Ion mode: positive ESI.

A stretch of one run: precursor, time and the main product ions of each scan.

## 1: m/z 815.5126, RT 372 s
BEGIN PEAKS
- 89.0584 : 1
- 171.0641 : 1
- 291.2339 : 1
- 331.1745 : 1
- 347.1660 : 1
- 375.1971 : 1
- 567.3250 : 1
- 729.4034 : 2
- 730.4154 : 1
- 743.4282 : 1
- 811.5530 : 2
- 812.4985 : 1
- 812.5581 : 1
- 813.5224 : 1
- 815.5115 : 100
END PEAKS

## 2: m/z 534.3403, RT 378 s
BEGIN PEAKS
- 87.0437 : 3
- 89.0593 : 8
- 102.0675 : 3
- 133.0837 : 9
- 155.0996 : 5
- 166.0881 : 3
- 177.1108 : 12
- 188.0993 : 3
- 210.1163 : 3
- 221.1349 : 4
- 243.1512 : 4
- 523.3450 : 4
- 523.8525 : 4
- 531.3863 : 95
- 531.8537 : 6
- 532.3908 : 37
- 534.3376 : 100
END PEAKS

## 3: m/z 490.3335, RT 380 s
BEGIN PEAKS
- 80.0559 : 4
- 89.0609 : 24
- 122.0609 : 3
- 124.0787 : 5
- 133.0856 : 18
- 155.1001 : 9
- 166.0914 : 6
- 177.1127 : 14
- 188.1042 : 8
- 199.1282 : 4
- 210.1176 : 4
- 221.1378 : 7
- 232.1338 : 5
- 395.2278 : 5
- 479.3213 : 3
- 487.3594 : 100
- 487.8025 : 12
- 488.3626 : 48
END PEAKS

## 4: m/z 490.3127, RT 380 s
BEGIN PEAKS
- 89.0603 : 12
- 102.0678 : 4
- 124.0807 : 2
- 133.0850 : 12
- 155.0992 : 5
- 166.0937 : 3
- 177.1108 : 8
- 210.1172 : 3
- 221.1387 : 3
- 232.1304 : 3
- 254.1416 : 3
- 323.2530 : 2
- 395.2264 : 3
- 479.3209 : 3
- 479.8254 : 2
- 487.3041 : 9
- 487.3599 : 57
- 487.8054 : 8
- 488.3169 : 5
- 488.3640 : 27
- 490.3128 : 100
END PEAKS

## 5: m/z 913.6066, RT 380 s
BEGIN PEAKS
- 133.0832 : 1
- 177.1090 : 1
- 233.0711 : 1
- 909.5037 : 1
- 909.6472 : 2
- 910.6531 : 2
- 911.4946 : 1
- 911.5607 : 1
- 911.6536 : 1
- 913.6059 : 100
END PEAKS

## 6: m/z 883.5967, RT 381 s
BEGIN PEAKS
- 89.0612 : 1
- 133.0832 : 1
- 159.1205 : 1
- 323.2418 : 1
- 743.4203 : 1
- 825.5535 : 1
- 879.6436 : 2
- 880.5325 : 1
- 880.5738 : 1
- 880.6479 : 1
- 881.5817 : 3
- 883.5963 : 100
END PEAKS

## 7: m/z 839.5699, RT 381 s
BEGIN PEAKS
- 89.0622 : 1
- 245.1352 : 1
- 835.5433 : 1
- 835.6248 : 3
- 836.6132 : 1
- 837.5571 : 3
- 837.6313 : 1
- 839.5695 : 100
END PEAKS

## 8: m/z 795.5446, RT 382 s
BEGIN PEAKS
- 791.5911 : 1
- 793.4564 : 1
- 793.5266 : 2
- 795.5430 : 100
END PEAKS

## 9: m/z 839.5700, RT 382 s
BEGIN PEAKS
- 89.0621 : 1
- 835.6210 : 2
- 836.6231 : 1
- 837.0059 : 1
- 837.5499 : 2
- 839.5698 : 100
END PEAKS

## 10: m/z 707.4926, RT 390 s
BEGIN PEAKS
- 704.5419 : 1
- 707.4926 : 100
END PEAKS

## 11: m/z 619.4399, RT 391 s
BEGIN PEAKS
- 540.0046 : 1
- 619.4395 : 100
END PEAKS

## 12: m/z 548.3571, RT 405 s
BEGIN PEAKS
- 85.1019 : 5
- 89.0592 : 12
- 133.0853 : 14
- 155.1011 : 3
- 177.1117 : 11
- 221.1387 : 4
- 537.3591 : 3
- 545.4017 : 100
- 545.8448 : 6
- 546.4047 : 48
- 548.3527 : 89
END PEAKS

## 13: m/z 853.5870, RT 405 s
BEGIN PEAKS
- 85.1021 : 1
- 89.0585 : 1
- 175.1398 : 1
- 193.0439 : 1
- 213.1155 : 1
- 215.1263 : 1
- 245.1340 : 1
- 263.1924 : 1
- 275.0916 : 1
- 283.0988 : 1
- 293.0564 : 1
- 307.2728 : 1
- 311.3304 : 1
- 369.3675 : 1
- 541.3539 : 1
- 778.4855 : 1
- 818.5164 : 1
- 849.4882 : 1
- 849.5588 : 1
- 849.6406 : 2
- 850.6319 : 1
- 851.2828 : 1
- 851.5034 : 1
- 851.5639 : 1
- 853.5853 : 100
END PEAKS

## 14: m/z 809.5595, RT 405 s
BEGIN PEAKS
- 87.0436 : 1
- 117.0911 : 1
- 127.0765 : 1
- 133.0849 : 1
- 184.0698 : 1
- 215.1254 : 1
- 221.1199 : 1
- 233.0706 : 1
- 239.1489 : 1
- 321.2467 : 1
- 623.4277 : 1
- 670.8887 : 1
- 744.4692 : 1
- 766.6221 : 1
- 792.4996 : 1
- 805.0466 : 1
- 805.5043 : 2
- 805.6103 : 1
- 806.4975 : 1
- 806.6191 : 1
- 807.0140 : 1
- 807.0563 : 1
- 807.5267 : 1
- 809.5599 : 100
END PEAKS

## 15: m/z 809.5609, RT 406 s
BEGIN PEAKS
- 133.0701 : 1
- 133.0862 : 1
- 165.1248 : 1
- 199.1366 : 1
- 257.1793 : 1
- 297.6758 : 1
- 503.3295 : 1
- 805.4988 : 1
- 805.5355 : 1
- 805.6051 : 1
- 806.5419 : 1
- 806.6036 : 1
- 807.5363 : 2
- 807.6077 : 1
- 809.5597 : 100
END PEAKS

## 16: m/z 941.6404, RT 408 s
BEGIN PEAKS
- 133.0883 : 1
- 167.0704 : 1
- 937.5961 : 1
- 937.6353 : 1
- 937.6947 : 4
- 938.5625 : 1
- 938.6948 : 2
- 939.6069 : 1
- 941.6365 : 100
END PEAKS

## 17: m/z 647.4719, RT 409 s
BEGIN PEAKS
- 85.1025 : 1
- 89.0606 : 3
- 133.0851 : 5
- 162.1060 : 1
- 177.1081 : 1
- 178.1115 : 1
- 270.3258 : 1
- 283.2627 : 1
- 323.2325 : 1
- 413.7622 : 1
- 451.2132 : 1
- 525.2924 : 1
- 569.1680 : 1
- 643.4241 : 1
- 643.9130 : 23
- 644.4128 : 15
- 644.9169 : 5
- 645.4202 : 3
- 645.4468 : 3
- 647.4701 : 100
END PEAKS

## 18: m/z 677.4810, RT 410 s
BEGIN PEAKS
- 89.0580 : 1
- 102.0666 : 1
- 133.0847 : 1
- 133.1021 : 1
- 151.1115 : 1
- 167.1068 : 1
- 183.2135 : 1
- 184.0748 : 1
- 315.2927 : 1
- 352.2543 : 1
- 571.4143 : 1
- 600.8281 : 1
- 673.9564 : 1
- 674.4387 : 1
- 674.5544 : 1
- 675.4658 : 2
- 677.4799 : 100
END PEAKS

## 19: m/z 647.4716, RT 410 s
BEGIN PEAKS
- 87.0479 : 1
- 89.0615 : 3
- 97.1010 : 1
- 133.0825 : 1
- 155.1003 : 1
- 165.1233 : 1
- 177.1082 : 1
- 210.1183 : 1
- 270.3141 : 1
- 283.2624 : 1
- 309.2827 : 1
- 325.2788 : 1
- 609.4185 : 1
- 639.4164 : 1
- 643.4106 : 2
- 643.9160 : 21
- 644.4186 : 11
- 644.4853 : 1
- 644.9212 : 2
- 645.4076 : 3
- 645.4542 : 2
- 645.9117 : 1
- 647.4705 : 100
END PEAKS

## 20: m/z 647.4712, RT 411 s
BEGIN PEAKS
- 87.0429 : 1
- 89.0588 : 2
- 97.0985 : 1
- 133.0902 : 1
- 163.1443 : 1
- 171.1030 : 1
- 177.1142 : 1
- 221.1381 : 1
- 271.2645 : 1
- 283.2626 : 2
- 377.2167 : 1
- 486.3387 : 1
- 555.2551 : 1
- 613.3707 : 1
- 627.4186 : 1
- 631.4246 : 1
- 643.4106 : 1
- 643.9142 : 16
- 644.3609 : 1
- 644.4155 : 10
- 644.9191 : 3
- 645.2374 : 1
- 645.3226 : 1
- 645.4522 : 4
- 647.4708 : 100
END PEAKS

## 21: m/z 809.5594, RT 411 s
BEGIN PEAKS
- 805.5121 : 1
- 805.6088 : 1
- 806.6090 : 1
- 807.4465 : 1
- 807.5461 : 1
- 809.5594 : 100
END PEAKS

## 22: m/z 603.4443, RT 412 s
BEGIN PEAKS
- 89.0607 : 3
- 124.0782 : 1
- 129.0898 : 1
- 133.0865 : 3
- 134.0872 : 1
- 155.1005 : 2
- 166.0907 : 1
- 177.1153 : 1
- 228.1472 : 1
- 271.2603 : 1
- 283.2636 : 1
- 310.2838 : 1
- 445.3658 : 1
- 525.2823 : 1
- 578.3387 : 1
- 587.4223 : 1
- 599.8888 : 19
- 600.3890 : 14
- 600.8910 : 3
- 601.0516 : 1
- 601.4255 : 3
- 603.4426 : 100
END PEAKS

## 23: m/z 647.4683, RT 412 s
BEGIN PEAKS
- 89.0620 : 1
- 133.0800 : 1
- 175.1004 : 1
- 177.1135 : 1
- 235.1616 : 1
- 270.3135 : 1
- 271.2621 : 1
- 283.2658 : 1
- 589.4285 : 1
- 643.4103 : 1
- 643.9174 : 16
- 644.4193 : 8
- 644.5130 : 1
- 644.9152 : 2
- 645.3786 : 1
- 645.4490 : 2
- 645.9132 : 1
- 647.4708 : 100
END PEAKS

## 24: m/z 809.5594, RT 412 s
BEGIN PEAKS
- 89.0598 : 1
- 805.6112 : 1
- 806.5126 : 1
- 806.5974 : 1
- 807.4456 : 1
- 807.4905 : 1
- 807.5275 : 1
- 809.5596 : 100
END PEAKS

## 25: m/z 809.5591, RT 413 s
BEGIN PEAKS
- 133.0862 : 1
- 805.6025 : 1
- 806.6102 : 1
- 807.4633 : 1
- 807.5392 : 1
- 809.5605 : 100
END PEAKS

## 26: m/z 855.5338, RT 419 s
BEGIN PEAKS
- 283.2646 : 7
- 853.0507 : 4
- 853.5845 : 100
- 855.5304 : 25
END PEAKS

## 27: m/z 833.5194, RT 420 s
BEGIN PEAKS
- 89.0602 : 6
- 117.0903 : 2
- 133.0842 : 10
- 177.1110 : 5
- 179.0972 : 1
- 221.1380 : 2
- 265.1718 : 1
- 283.2638 : 47
- 284.2659 : 13
- 285.2720 : 3
- 309.1924 : 2
- 309.2815 : 1
- 329.3083 : 2
- 800.5170 : 2
- 822.5170 : 2
- 830.5075 : 4
- 831.0347 : 18
- 831.5403 : 29
- 831.5917 : 10
- 833.5140 : 100
END PEAKS

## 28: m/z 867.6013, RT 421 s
BEGIN PEAKS
- 283.2594 : 1
- 863.5709 : 3
- 864.5755 : 4
- 865.5687 : 1
- 865.5982 : 1
- 867.6005 : 100
END PEAKS

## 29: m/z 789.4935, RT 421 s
BEGIN PEAKS
- 87.0424 : 2
- 89.0607 : 9
- 113.1332 : 1
- 117.0902 : 3
- 133.0865 : 5
- 144.0751 : 1
- 152.0586 : 1
- 177.1125 : 4
- 184.0752 : 2
- 210.1181 : 2
- 221.1409 : 4
- 265.1637 : 2
- 283.2625 : 44
- 284.2673 : 6
- 285.2660 : 2
- 307.2628 : 1
- 309.1974 : 1
- 327.2883 : 2
- 329.2975 : 2
- 507.2664 : 1
- 661.3652 : 1
- 756.4901 : 2
- 756.9816 : 1
- 778.4981 : 2
- 786.4651 : 4
- 787.0123 : 8
- 787.5115 : 23
- 789.4887 : 100
END PEAKS

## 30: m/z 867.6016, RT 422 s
BEGIN PEAKS
- 863.5755 : 3
- 864.5789 : 3
- 865.5725 : 2
- 867.6012 : 100
END PEAKS

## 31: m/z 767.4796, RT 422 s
BEGIN PEAKS
- 283.2619 : 16
- 764.9996 : 7
- 765.5325 : 100
- 767.4762 : 41
END PEAKS

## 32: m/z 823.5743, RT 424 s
BEGIN PEAKS
- 819.5413 : 4
- 819.6212 : 1
- 820.5510 : 2
- 820.6115 : 1
- 821.5610 : 1
- 823.5752 : 100
END PEAKS

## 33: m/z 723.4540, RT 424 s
BEGIN PEAKS
- 89.0590 : 5
- 133.0860 : 5
- 177.1126 : 5
- 283.2625 : 30
- 284.2626 : 4
- 720.9677 : 7
- 721.5077 : 100
- 723.4518 : 66
END PEAKS

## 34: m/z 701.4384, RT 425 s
BEGIN PEAKS
- 89.0601 : 7
- 101.0647 : 2
- 117.0885 : 1
- 123.1191 : 1
- 133.0849 : 8
- 144.0768 : 2
- 177.1098 : 4
- 199.1288 : 1
- 221.1443 : 3
- 232.1288 : 2
- 243.1478 : 4
- 283.2629 : 33
- 284.2664 : 9
- 285.2774 : 3
- 307.2681 : 2
- 309.1884 : 1
- 351.2315 : 1
- 461.2827 : 1
- 589.2540 : 1
- 649.5143 : 1
- 663.4411 : 1
- 681.4730 : 1
- 683.5302 : 1
- 690.4189 : 3
- 690.4621 : 2
- 698.4275 : 4
- 698.9584 : 11
- 699.0208 : 1
- 699.4619 : 24
- 701.4398 : 100
END PEAKS

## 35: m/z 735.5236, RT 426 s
BEGIN PEAKS
- 221.1400 : 1
- 283.2619 : 1
- 731.4908 : 1
- 732.4963 : 3
- 733.4488 : 1
- 733.5010 : 2
- 735.5227 : 100
END PEAKS

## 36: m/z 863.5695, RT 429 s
BEGIN PEAKS
- 85.0974 : 1
- 87.0434 : 1
- 89.0605 : 2
- 133.0866 : 1
- 177.1111 : 1
- 221.1337 : 1
- 301.2762 : 1
- 307.2624 : 1
- 309.2791 : 1
- 310.2823 : 1
- 323.2529 : 1
- 581.3180 : 1
- 582.3241 : 1
- 801.5847 : 1
- 859.5629 : 1
- 859.6230 : 2
- 860.6335 : 1
- 861.5484 : 1
- 861.6122 : 1
- 863.5693 : 100
END PEAKS

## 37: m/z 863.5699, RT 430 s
BEGIN PEAKS
- 85.1008 : 1
- 89.0612 : 1
- 133.0860 : 2
- 149.0952 : 1
- 177.1096 : 1
- 183.2115 : 1
- 221.1412 : 1
- 309.2818 : 2
- 310.2805 : 1
- 459.2717 : 1
- 509.3093 : 1
- 801.5928 : 1
- 842.5940 : 1
- 859.6306 : 1
- 860.5057 : 1
- 860.5659 : 1
- 861.5341 : 1
- 861.5796 : 1
- 862.0468 : 1
- 863.5702 : 100
END PEAKS

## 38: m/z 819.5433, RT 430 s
BEGIN PEAKS
- 89.0579 : 1
- 125.0042 : 1
- 133.0847 : 2
- 177.1132 : 1
- 184.0724 : 1
- 265.1556 : 1
- 309.2789 : 1
- 310.2735 : 1
- 311.2919 : 1
- 315.2856 : 1
- 496.3412 : 1
- 537.2906 : 2
- 538.2937 : 1
- 566.3480 : 1
- 757.5774 : 1
- 798.5654 : 1
- 813.7112 : 1
- 815.5865 : 1
- 816.0143 : 1
- 816.5001 : 1
- 816.5482 : 1
- 816.6122 : 1
- 817.4716 : 1
- 817.5164 : 1
- 817.6135 : 1
- 818.0240 : 1
- 819.5435 : 100
END PEAKS

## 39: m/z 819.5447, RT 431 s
BEGIN PEAKS
- 89.0595 : 3
- 103.0748 : 1
- 133.0823 : 1
- 183.2134 : 1
- 184.0727 : 2
- 263.1564 : 1
- 283.1767 : 1
- 283.2661 : 1
- 303.1863 : 1
- 309.2746 : 1
- 310.2757 : 1
- 323.2015 : 1
- 329.3104 : 1
- 537.2934 : 1
- 798.5466 : 1
- 815.5361 : 1
- 815.6974 : 1
- 816.0262 : 1
- 816.5049 : 1
- 816.5904 : 1
- 816.6963 : 1
- 817.4913 : 2
- 817.5374 : 2
- 819.5438 : 100
END PEAKS

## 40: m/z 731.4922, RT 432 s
BEGIN PEAKS
- 85.1023 : 1
- 89.0605 : 1
- 97.0993 : 1
- 99.1166 : 1
- 114.1326 : 1
- 131.0700 : 1
- 133.0852 : 2
- 151.0914 : 1
- 171.0995 : 1
- 177.1098 : 1
- 183.2140 : 1
- 199.1447 : 1
- 213.1398 : 1
- 215.1299 : 1
- 221.1372 : 1
- 271.2600 : 1
- 283.2595 : 1
- 285.2792 : 1
- 307.2675 : 1
- 309.2757 : 1
- 310.2816 : 1
- 329.2997 : 1
- 352.7583 : 1
- 449.2397 : 1
- 669.5194 : 1
- 714.5432 : 1
- 727.9753 : 1
- 728.4427 : 3
- 728.5677 : 1
- 728.9472 : 1
- 729.4404 : 2
- 729.5394 : 1
- 729.9536 : 1
- 731.4919 : 100
END PEAKS
